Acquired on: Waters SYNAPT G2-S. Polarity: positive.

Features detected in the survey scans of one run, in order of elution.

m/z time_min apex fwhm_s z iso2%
256.969 4.74 6.6e2 45 - -
172.993 4.74 2.2e2 28 - -
809.584 4.74 2.2e2 41 - -
349.182 4.74 2.0e2 23 - -
234.986 4.80 7.9e2 45 - -
807.578 4.80 6.0e2 20 - -
741.519 4.80 4.2e2 60 - -
230.144 4.80 3.7e2 72 - -
109.005 4.80 3.0e2 41 - -
248.862 4.80 2.9e2 28 - -
262.858 4.80 2.4e2 15 - -
786.512 4.80 1.8e2 32 - -
130.966 4.86 1.0e3 96 - -
170.997 4.86 4.8e2 36 - -
196.913 4.86 3.6e2 109 - -
258.966 4.86 2.5e2 32 - -
142.986 4.86 1.8e2 32 - -
251.908 4.86 1.8e2 36 - -
254.972 4.94 9.8e2 36 - -
251.126 4.94 8.3e2 23 - -
272.943 4.94 5.7e2 15 - -
703.569 4.94 5.5e2 40 - -
738.507 4.94 4.9e2 45 - -
127.980 4.94 4.0e2 81 - -
248.960 4.94 2.8e2 65 - -
209.115 4.94 2.5e2 96 - -
213.110 5.00 9.8e2 48 - -
414.271 5.00 5.0e2 60 - -
523.272 5.00 4.8e2 28 - -
292.105 5.00 4.1e2 36 - -
191.105 5.00 4.1e2 53 - -
449.216 5.00 3.5e2 23 - -
303.072 5.00 2.7e2 25 - -
183.963 5.00 2.4e2 28 - -
288.921 5.08 3.2e2 68 - -
275.888 5.08 2.8e2 20 - -
357.842 5.08 2.5e2 52 - -
225.109 5.08 2.0e2 25 - -
186.957 5.08 1.5e2 20 - -
136.061 5.08 1.4e2 28 - -
114.971 5.13 7.0e2 93 - -
295.837 5.13 4.5e2 60 - -
250.898 5.13 3.8e2 36 - -
238.166 5.13 3.1e2 20 - -
217.858 5.13 2.5e2 28 - -
149.907 5.13 2.4e2 106 - -
279.864 5.13 2.3e2 56 - -
211.433 5.13 2.1e2 96 - -
302.078 5.13 1.4e2 33 - -
237.170 5.21 6.3e2 48 - -
195.121 5.21 2.6e2 40 - -
122.097 5.21 2.4e2 33 - -
159.957 5.27 3.8e2 48 - -
307.860 5.27 3.0e2 166 - -
171.120 5.27 1.9e2 23 - -
184.073 5.27 1.6e2 28 - -
138.990 5.33 6.1e2 53 - -
523.775 5.33 3.4e2 36 - -
138.985 5.33 1.9e2 23 - -
214.918 5.41 3.6e2 33 - -
182.985 5.41 2.8e2 25 - -
199.131 5.47 3.7e2 28 - -
333.099 5.47 3.4e2 49 - -
308.872 5.47 2.6e2 41 - -
117.935 5.54 8.2e2 295 - -
250.901 5.54 2.8e2 32 - -
247.893 5.60 2.8e2 98 - -
131.975 5.60 2.4e2 16 - -
150.915 5.68 4.3e2 32 - -
220.111 5.68 3.9e2 65 - -
269.912 5.68 3.6e2 28 - -
112.967 5.80 7.0e2 20 - -
567.795 5.88 6.7e2 20 - -
826.485 6.02 7.7e2 17 - -
836.503 6.02 7.4e2 17 - -
818.584 6.16 9.6e2 17 - -
818.559 6.16 7.2e2 25 - -
774.525 6.22 9.3e2 47 - -
400.270 6.22 9.0e2 72 - -
816.572 6.22 7.4e2 24 - -
795.503 6.22 7.4e2 21 - -
264.269 6.29 8.3e2 21 - -
281.604 6.37 9.9e2 25 - -
842.526 6.43 9.9e2 47 - -
491.753 6.43 9.9e2 38 - -
462.298 6.43 8.5e2 85 - -
711.428 6.51 9.9e2 42 - -
786.013 6.58 8.5e2 26 - -
775.527 6.72 8.1e2 54 - -
484.778 6.78 7.1e2 63 - -
751.547 7.01 8.6e2 76 - -
799.551 7.01 8.2e2 21 - -
808.012 7.01 8.2e2 42 - -
785.509 7.07 9.2e2 59 2 -
808.482 7.07 7.9e2 38 - -
803.529 7.15 8.2e2 30 - -
536.242 7.15 7.8e2 101 - -
836.515 7.15 6.3e2 68 - -
812.574 7.22 8.4e2 110 - -
805.495 7.22 7.9e2 33 - -
690.506 7.22 7.8e2 64 - -
537.281 7.28 9.9e2 16 - -
768.496 7.28 9.7e2 47 - -
249.146 7.28 8.6e2 43 - -
273.167 7.28 7.1e2 47 - -
788.032 7.28 6.8e2 38 - -
769.998 7.36 5.5e2 51 - -
826.470 7.42 8.4e2 17 - -
495.159 7.50 9.9e2 157 - -
783.511 7.50 8.2e2 94 - -
826.627 7.50 5.6e2 30 - -
184.885 7.50 5.1e2 35 - -
399.739 7.57 8.0e2 71 - -
263.162 7.57 7.6e2 33 - -
352.195 7.57 6.3e2 35 - -
768.484 7.57 5.6e2 30 - -
810.556 7.65 6.6e2 25 - -
800.552 7.71 9.0e2 30 - -
310.311 7.71 6.7e2 55 - -
642.554 7.71 6.6e2 34 - -
327.290 7.77 8.9e2 16 - -
769.509 7.77 8.1e2 38 - -
424.741 7.85 6.5e2 64 - -
363.164 7.85 6.1e2 25 - -
269.227 7.91 9.6e2 21 - -
112.967 7.91 9.5e2 143 - -
797.018 7.91 5.7e2 33 - -
265.178 7.91 5.7e2 21 - -
848.615 8.00 6.7e2 63 - -
776.519 8.00 4.4e2 30 - -
519.161 8.06 7.2e2 63 - -
807.526 8.06 7.2e2 33 - -
323.254 8.06 7.1e2 59 - -
779.431 8.06 6.3e2 52 - -
138.981 8.06 4.3e2 33 - -
794.502 8.14 8.6e2 63 - -
538.244 8.14 7.8e2 76 - -
826.577 8.14 7.4e2 21 - -
534.213 8.14 7.1e2 80 - -
124.956 8.14 6.3e2 33 - -
144.102 8.14 5.3e2 21 - -
548.298 8.20 7.1e2 47 - -
631.557 8.20 6.6e2 66 - -
749.514 8.20 6.4e2 59 - -
505.768 8.20 6.0e2 30 - -
357.998 8.20 5.7e2 30 - -
327.193 8.20 5.7e2 42 - -
679.565 8.26 9.4e2 97 - -
494.268 8.26 9.3e2 68 2 -
473.160 8.26 6.1e2 30 - -
817.539 8.35 7.8e2 38 - -
411.239 8.41 8.6e2 64 - -
217.885 8.41 8.3e2 22 - -
416.192 8.49 7.5e2 25 - -
828.483 8.49 6.8e2 30 - -
154.967 8.49 6.5e2 30 - -
282.221 8.49 6.3e2 59 - -
418.191 8.55 6.3e2 22 - -
133.975 8.55 5.6e2 30 - -
115.980 8.63 7.6e2 54 - -
139.124 8.63 5.2e2 30 - -
239.889 8.69 8.4e2 51 - -
167.987 8.76 9.4e2 89 - -
301.075 8.76 7.9e2 139 - -
121.101 8.76 7.4e2 54 - -
155.010 8.90 7.7e2 17 - -
713.405 8.98 9.2e2 21 - -
826.476 9.40 9.9e2 126 - -
243.884 9.63 8.5e2 26 - -
351.255 9.84 1.0e3 29 - -
775.584 9.84 8.2e2 29 - -
331.209 9.84 7.0e2 62 - -
800.598 9.90 8.1e2 22 - -
752.533 10.04 9.8e2 21 - -
809.536 10.04 7.9e2 26 - -
155.154 10.04 6.8e2 205 - -
816.560 10.12 9.9e2 26 - -
421.147 10.12 9.1e2 75 - -
503.184 10.12 7.4e2 21 - -
125.071 10.12 6.8e2 46 - -
687.546 10.24 7.3e2 29 - -
843.652 10.24 7.1e2 17 - -
249.049 10.32 6.3e2 33 - -
433.808 10.32 5.8e2 21 - -
145.955 10.38 6.6e2 112 - -
226.159 10.46 4.0e2 29 - -
178.134 10.46 3.8e2 34 - -
447.334 10.52 9.8e2 46 - -
114.092 10.52 5.5e2 115 - -
788.577 10.52 3.6e2 25 - -
163.991 10.52 3.4e2 25 - -
430.304 10.61 9.8e2 37 - -
730.576 10.61 6.3e2 24 - -
782.608 10.61 6.0e2 41 - -
382.317 10.61 5.7e2 115 - -
789.534 10.61 5.6e2 46 - -
121.967 10.66 4.1e2 29 - -
497.279 10.72 7.1e2 20 - -
731.567 10.72 7.0e2 15 - -
779.557 10.80 9.9e2 44 - -
305.156 10.80 4.8e2 34 - -
220.113 10.80 4.6e2 29 - -
436.400 10.86 1.0e3 41 - -
493.280 10.86 8.7e2 41 - -
509.254 10.86 7.7e2 29 - -
824.141 10.86 7.0e2 25 2 -
163.123 10.86 4.4e2 74 - -
376.217 10.86 3.9e2 46 - -
829.624 10.94 6.0e2 58 - -
793.573 11.00 5.8e2 41 - -
465.174 11.08 5.6e2 41 - -
786.657 11.08 4.2e2 37 - -
138.091 11.08 4.0e2 20 - -
769.597 11.14 8.6e2 24 - -
745.548 11.14 8.5e2 29 - -
782.512 11.14 5.1e2 37 - -
795.639 11.14 5.0e2 37 - -
259.079 11.14 4.0e2 81 - -
524.452 11.20 7.6e2 24 - -
824.618 11.20 5.4e2 20 - -
818.675 11.20 5.2e2 20 - -
313.235 11.20 5.1e2 64 - -
220.110 11.20 4.9e2 17 - -
190.134 11.28 5.5e2 64 - -
247.167 11.28 5.4e2 34 - -
347.131 11.28 5.1e2 29 - -
621.284 11.28 4.6e2 42 - -
221.075 11.28 3.9e2 29 - -
283.174 11.28 3.5e2 32 - -
213.146 11.34 7.6e2 73 - -
847.545 11.34 7.2e2 37 - -
815.637 11.34 5.3e2 45 - -
742.538 11.34 5.1e2 91 - -
804.490 11.34 3.7e2 37 - -
435.368 11.42 9.3e2 29 - -
775.578 11.42 9.2e2 24 - -
733.537 11.42 9.0e2 69 - -
732.552 11.42 8.9e2 17 - -
351.256 11.42 8.6e2 94 - -
765.535 11.42 7.0e2 42 - -
140.993 11.42 6.6e2 86 - -
813.521 11.42 4.2e2 98 - -
816.548 11.42 3.8e2 29 - -
121.966 11.42 3.7e2 49 - -
834.592 11.48 9.9e2 54 - -
815.616 11.48 9.1e2 17 - -
762.583 11.48 7.2e2 25 - -
242.926 11.48 7.0e2 61 - -
292.073 11.56 9.3e2 148 - -
164.118 11.56 8.2e2 73 - -
787.591 11.56 8.2e2 41 - -
139.087 11.56 6.5e2 190 - -
381.109 11.56 6.2e2 64 - -
175.098 11.56 5.1e2 82 - -
144.081 11.62 8.0e2 119 - -
414.269 11.62 6.0e2 74 - -
172.153 11.62 5.8e2 41 - -
193.132 11.62 5.8e2 93 - -
216.126 11.62 4.3e2 44 - -
608.451 11.68 7.2e2 17 - -
136.062 11.76 8.8e2 69 - -
187.096 11.76 6.0e2 123 - -
113.071 11.76 4.7e2 61 - -
192.113 11.76 4.6e2 40 - -
165.102 11.76 4.6e2 140 - -
301.141 11.82 6.4e2 74 - -
218.108 11.82 6.0e2 74 - -
305.156 11.82 5.6e2 42 - -
158.964 11.82 5.1e2 32 - -
205.109 11.82 5.1e2 25 - -
366.140 11.82 4.9e2 64 - -
395.241 11.82 4.7e2 50 - -
269.207 11.82 3.8e2 36 - -
178.098 11.82 3.7e2 25 - -
539.521 11.82 3.2e2 32 - -
831.678 11.90 7.2e2 20 - -
816.651 11.90 7.2e2 37 - -
845.695 11.90 6.8e2 74 - -
830.665 11.90 6.5e2 41 - -
176.143 11.90 5.9e2 156 - -
226.159 11.90 5.8e2 57 - -
239.149 11.90 5.3e2 78 - -
167.092 11.90 5.2e2 32 - -
255.121 11.90 4.9e2 70 - -
138.091 11.90 4.5e2 36 - -
351.100 11.96 9.3e2 24 - -
789.605 11.96 9.2e2 32 - -
691.367 11.96 8.6e2 32 - -
233.078 11.96 8.5e2 57 - -
148.112 11.96 6.5e2 173 - -
283.175 11.96 5.2e2 45 - -
277.105 11.96 5.0e2 164 - -
180.113 11.96 4.9e2 98 - -
239.089 11.96 4.8e2 36 - -
178.134 11.96 4.3e2 40 - -
149.023 11.96 3.8e2 33 - -
161.108 11.96 3.5e2 32 - -
163.991 11.96 3.3e2 57 - -
584.472 12.04 9.6e2 20 - -
633.455 12.04 9.6e2 25 1 -
813.602 12.04 8.5e2 29 - -
693.457 12.04 7.3e2 37 - -
337.235 12.04 6.4e2 102 - -
147.092 12.04 5.4e2 78 - -
133.076 12.04 5.1e2 103 - -
134.097 12.04 4.2e2 81 - -
762.503 12.04 3.7e2 54 - -
332.331 12.10 9.6e2 210 - -
399.250 12.10 9.3e2 52 - -
337.105 12.10 9.3e2 73 - -
812.368 12.10 7.0e2 25 - -
230.248 12.10 6.4e2 115 - -
190.098 12.10 5.8e2 78 - -
190.109 12.10 5.0e2 61 - -
153.102 12.10 4.9e2 74 - -
628.498 12.16 8.2e2 29 - -
140.995 12.16 7.0e2 54 - -
289.068 12.16 6.8e2 130 - -
735.392 12.24 4.7e2 24 - -
628.538 12.30 3.2e2 53 - -
839.420 12.38 9.5e2 32 - -
804.701 12.52 8.4e2 34 - -
733.550 12.52 6.0e2 58 - -
788.624 12.52 5.9e2 37 - -
775.589 12.58 6.3e2 45 - -
719.528 12.58 5.5e2 29 - -
312.166 12.58 5.0e2 46 - -
124.964 12.58 5.0e2 49 - -
776.589 12.64 7.0e2 41 - -
180.113 12.64 5.5e2 49 - -
133.086 12.64 4.4e2 44 - -
152.119 12.72 9.3e2 53 - -
337.105 12.72 7.2e2 42 - -
145.955 12.72 7.0e2 46 - -
411.215 12.72 6.7e2 41 - -
259.115 12.72 5.5e2 144 - -
178.134 12.72 5.4e2 44 - -
395.240 12.72 4.7e2 41 - -
102.954 12.72 4.1e2 32 - -
677.477 12.77 8.5e2 54 - -
130.065 12.77 8.4e2 49 - -
149.107 12.77 6.6e2 135 - -
747.557 12.77 6.3e2 17 - -
172.152 12.77 6.1e2 127 - -
742.544 12.77 4.8e2 36 - -
165.139 12.77 4.4e2 37 - -
164.144 12.77 4.1e2 29 - -
309.208 12.77 4.0e2 36 - -
143.981 12.77 3.7e2 32 - -
812.611 12.86 8.2e2 78 - -
783.565 12.86 7.8e2 25 - -
297.240 12.86 7.2e2 54 - -
327.381 12.86 4.6e2 29 - -
567.553 12.92 9.0e2 44 - -
553.538 12.92 8.7e2 44 - -
304.299 12.92 8.5e2 86 - -
845.712 12.92 7.1e2 29 - -
151.123 12.92 6.5e2 140 - -
167.118 12.92 6.3e2 169 - -
120.102 12.92 5.9e2 37 - -
226.158 12.92 5.1e2 41 - -
194.129 12.92 4.4e2 57 - -
356.192 13.00 7.7e2 132 - -
536.164 13.00 6.9e2 49 - -
218.156 13.00 5.6e2 46 - -
113.071 13.00 5.1e2 29 - -
220.114 13.00 4.9e2 44 - -
101.964 13.00 4.6e2 32 - -
347.131 13.00 4.5e2 78 - -
402.359 13.00 4.3e2 41 - -
286.310 13.00 3.7e2 36 - -
804.488 13.00 2.9e2 29 - -
581.569 13.06 7.0e2 99 - -
421.231 13.06 5.2e2 49 - -
270.278 13.06 4.8e2 41 - -
161.107 13.06 3.7e2 37 - -
228.232 13.06 3.4e2 41 - -
233.078 13.12 9.6e2 54 - -
191.129 13.12 8.2e2 34 - -
207.123 13.12 7.8e2 25 - -
444.244 13.12 6.8e2 95 - -
192.113 13.12 6.8e2 46 - -
230.247 13.12 6.3e2 41 - -
376.259 13.12 5.9e2 147 - -
151.097 13.12 5.3e2 54 - -
227.127 13.12 5.2e2 37 - -
114.091 13.12 5.2e2 46 - -
147.091 13.12 5.0e2 37 - -
195.123 13.20 9.9e2 42 - -
216.126 13.20 8.1e2 83 - -
164.128 13.20 7.8e2 21 - -
151.087 13.20 6.6e2 44 - -
271.152 13.26 1.0e3 157 - -
595.583 13.26 8.0e2 54 - -
271.188 13.26 7.0e2 54 - -
441.297 13.26 6.2e2 42 - -
301.162 13.34 9.9e2 67 - -
270.886 13.55 9.0e2 20 - -
102.013 13.75 8.7e2 53 - -
179.063 13.75 5.0e2 33 - -
